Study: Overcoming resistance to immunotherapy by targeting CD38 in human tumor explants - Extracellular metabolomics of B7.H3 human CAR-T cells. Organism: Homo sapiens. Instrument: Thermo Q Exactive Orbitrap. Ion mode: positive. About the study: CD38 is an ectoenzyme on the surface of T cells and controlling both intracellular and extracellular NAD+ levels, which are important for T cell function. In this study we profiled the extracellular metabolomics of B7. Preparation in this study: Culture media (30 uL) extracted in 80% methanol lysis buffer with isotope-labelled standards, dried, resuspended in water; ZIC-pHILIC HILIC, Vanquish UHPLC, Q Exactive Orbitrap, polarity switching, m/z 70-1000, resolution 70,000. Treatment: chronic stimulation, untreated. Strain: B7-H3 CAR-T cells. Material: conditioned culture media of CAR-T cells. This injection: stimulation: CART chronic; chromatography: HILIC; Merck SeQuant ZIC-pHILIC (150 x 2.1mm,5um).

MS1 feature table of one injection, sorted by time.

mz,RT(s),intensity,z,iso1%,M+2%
155.107,463,3.9e5,-,-,-
171.077,464,2.6e6,1,10,-
153.066,464,7.7e5,-,-,-
613.085,464,4.7e5,-,-,-
210.087,464,4.0e5,-,-,-
133.061,465,2.8e6,-,-,-
202.119,465,2.5e6,-,-,-
231.098,465,2.2e6,-,-,-
115.050,465,2.2e6,-,-,-
190.108,465,1.9e6,-,-,-
88.076,465,1.1e6,-,-,-
194.085,465,1.0e6,-,-,-
144.982,465,1.0e6,-,-,-
149.024,465,9.4e5,-,-,-
90.055,465,8.1e5,-,-,-
420.213,465,4.6e5,-,-,-
674.307,465,4.5e5,-,-,-
138.055,467,4.4e5,-,-,-
152.082,467,3.8e5,-,-,-
162.105,468,1.5e6,-,-,-
180.069,468,3.5e5,-,-,-
137.071,469,7.5e5,-,-,-
291.119,469,7.0e5,-,-,-
158.154,469,6.1e5,-,-,-
198.076,469,6.0e5,-,-,-
247.129,469,5.6e5,-,-,-
246.124,469,4.7e5,-,-,-
128.107,469,4.4e5,-,-,-
126.066,469,3.5e5,-,-,-
161.092,470,2.5e6,1,13,-
236.014,470,2.0e6,-,-,-
294.155,470,5.8e5,-,-,-
109.101,470,5.0e5,-,-,-
171.149,470,4.3e5,-,-,-
251.988,470,3.9e5,-,-,-
124.087,471,3.4e6,-,-,-
172.133,471,2.1e6,-,-,-
187.071,471,2.0e6,1,12,-
118.065,471,1.2e6,-,-,-
156.066,471,6.6e5,-,-,-
215.103,471,5.3e5,-,-,-
102.091,471,5.2e5,-,-,-
200.103,471,5.0e5,-,-,-
168.138,471,4.8e5,-,-,-
257.150,471,4.5e5,-,-,-
308.113,471,4.2e5,-,-,-
277.041,471,4.0e5,-,-,-
141.066,472,1.8e6,-,-,-
163.110,472,1.6e6,-,-,-
259.140,472,1.3e6,-,-,-
229.093,472,9.5e5,-,-,-
175.118,472,8.5e5,-,-,-
162.056,472,7.8e5,-,-,-
367.098,472,7.0e5,-,-,-
204.160,472,5.7e5,-,-,-
206.045,472,4.6e5,-,-,-
211.021,472,3.6e5,-,-,-
251.075,473,7.5e5,-,-,-
206.102,473,7.0e5,-,-,-
162.169,473,6.6e5,-,-,-
212.067,473,5.9e5,-,-,-
89.035,475,1.2e6,-,-,-
350.162,475,7.7e5,-,-,-
239.114,475,4.9e5,-,-,-
550.195,476,1.3e6,-,-,-
717.823,476,6.2e5,2,89,-
191.103,476,4.7e5,-,-,-
257.027,476,4.6e5,-,-,-
356.088,476,4.1e5,-,-,-
260.124,476,3.6e5,-,-,-
134.081,477,3.5e6,1,7,-
451.173,477,1.3e6,1,25,-
273.108,477,1.1e6,-,-,-
391.182,477,9.0e5,-,-,-
235.081,477,3.6e5,-,-,-
208.082,477,3.6e5,-,-,-
488.179,478,5.9e5,-,-,-
274.140,478,4.1e5,-,-,-
403.230,479,6.0e5,-,-,-
230.150,479,4.5e5,-,-,-
204.087,480,2.7e6,1,10,-
579.152,480,2.3e6,1,23,-
145.050,480,2.0e6,-,-,-
155.082,480,1.5e6,-,-,-
495.076,480,1.3e6,1,24,-
413.084,480,1.2e6,-,-,-
490.121,480,1.0e6,-,-,-
250.051,480,8.9e5,-,-,-
277.089,480,7.4e5,-,-,-
155.043,480,6.1e5,-,-,-
595.126,480,5.9e5,-,-,-
601.134,480,3.7e5,-,-,-
198.097,480,3.6e5,-,-,-
297.078,480,3.6e5,-,-,-
385.150,481,3.3e6,-,-,-
275.107,481,3.1e6,-,-,-
406.080,481,1.7e6,-,-,-
85.028,481,1.5e6,-,-,-
127.039,481,1.4e6,-,-,-
176.105,481,1.1e6,-,-,-
578.155,481,1.1e6,-,-,-
129.102,481,1.0e6,-,-,-
202.071,481,1.0e6,-,-,-
156.102,481,1.0e6,-,-,-
243.098,481,9.2e5,-,-,-
368.136,481,7.8e5,-,-,-
244.079,481,6.8e5,-,-,-
469.080,481,6.7e5,-,-,-
262.129,481,5.7e5,-,-,-
163.060,481,4.9e5,-,-,-
123.055,481,4.9e5,-,-,-
261.121,481,4.8e5,-,-,-
97.029,481,4.2e5,-,-,-
574.197,481,4.2e5,-,-,-
573.054,481,4.0e5,-,-,-
683.124,481,3.5e5,-,-,-
312.111,481,3.5e5,-,-,-
192.102,481,3.5e5,-,-,-
759.214,481,3.4e5,-,-,-
112.076,483,3.1e6,-,-,-
157.097,483,6.8e5,-,-,-
462.153,483,6.4e5,-,-,-
212.103,483,5.4e5,-,-,-
231.117,483,5.3e5,-,-,-
218.114,483,3.8e5,-,-,-
216.098,484,8.0e5,-,-,-
207.098,484,7.4e5,-,-,-
255.098,484,4.4e5,-,-,-
115.087,484,4.0e5,-,-,-
211.012,484,3.7e5,-,-,-
195.038,485,2.3e6,-,-,-
307.026,485,8.1e5,-,-,-
951.490,485,6.5e5,-,-,-
362.086,485,6.2e5,-,-,-
489.124,485,4.6e5,-,-,-
248.124,485,4.3e5,-,-,-
281.030,485,3.7e5,-,-,-
332.096,486,2.2e6,1,18,-
287.081,486,1.9e6,1,12,-
197.090,486,1.7e6,-,-,-
302.071,486,1.4e6,-,-,-
155.045,486,1.3e6,-,-,-
472.184,486,1.2e6,1,19,-
106.086,486,1.1e6,-,-,-
258.108,486,9.9e5,-,-,-
494.080,486,6.4e5,-,-,-
382.152,486,5.3e5,-,-,-
376.102,486,4.4e5,-,-,-
173.103,486,3.8e5,-,-,-
471.188,486,3.7e5,-,-,-
232.093,486,3.7e5,-,-,-
348.069,486,3.7e5,-,-,-
273.119,486,3.6e5,-,-,-
310.113,487,1.7e6,1,14,-
215.066,487,1.1e6,-,-,-
222.043,487,9.3e5,-,-,-
194.118,487,8.5e5,-,-,-
188.092,487,8.1e5,-,-,-
284.135,487,6.4e5,-,-,-
202.217,487,5.4e5,-,-,-
202.180,487,4.9e5,-,-,-
385.004,487,4.7e5,-,-,-
380.048,487,4.4e5,-,-,-
225.098,487,4.0e5,-,-,-
240.108,487,3.7e5,-,-,-
392.193,488,2.9e6,1,21,-
349.052,488,2.1e6,1,16,-
329.062,488,1.1e6,-,-,-
204.098,488,1.1e6,-,-,-
302.135,488,9.7e5,-,-,-
153.102,488,3.7e5,-,-,-
301.075,488,3.4e5,-,-,-
385.129,490,1.3e6,-,-,-
246.108,490,1.2e6,-,-,-
170.129,490,8.7e5,-,-,-
318.130,490,7.3e5,-,-,-
84.081,490,6.5e5,-,-,-
951.379,490,6.0e5,-,-,-
950.488,490,4.6e5,-,-,-
241.130,491,2.5e6,1,11,-
260.070,492,4.1e5,-,-,-
159.077,493,2.7e6,1,8,-
950.599,493,1.3e6,3,158,-
341.084,493,4.1e5,-,-,-
261.054,493,4.0e5,-,-,-
205.082,493,3.9e5,-,-,-
950.712,494,1.8e6,-,-,-
310.096,494,1.7e6,1,14,-
203.139,494,7.4e5,-,-,-
855.841,494,5.6e5,-,-,-
333.019,494,5.3e5,-,-,-
234.097,494,5.0e5,-,-,-
212.104,494,4.8e5,-,-,-
365.174,494,3.7e5,-,-,-
198.088,495,1.5e6,-,-,-
951.157,495,1.4e6,-,-,-
292.085,495,1.1e6,-,-,-
123.040,495,8.6e5,-,-,-
244.064,495,8.1e5,-,-,-
152.048,495,6.2e5,-,-,-
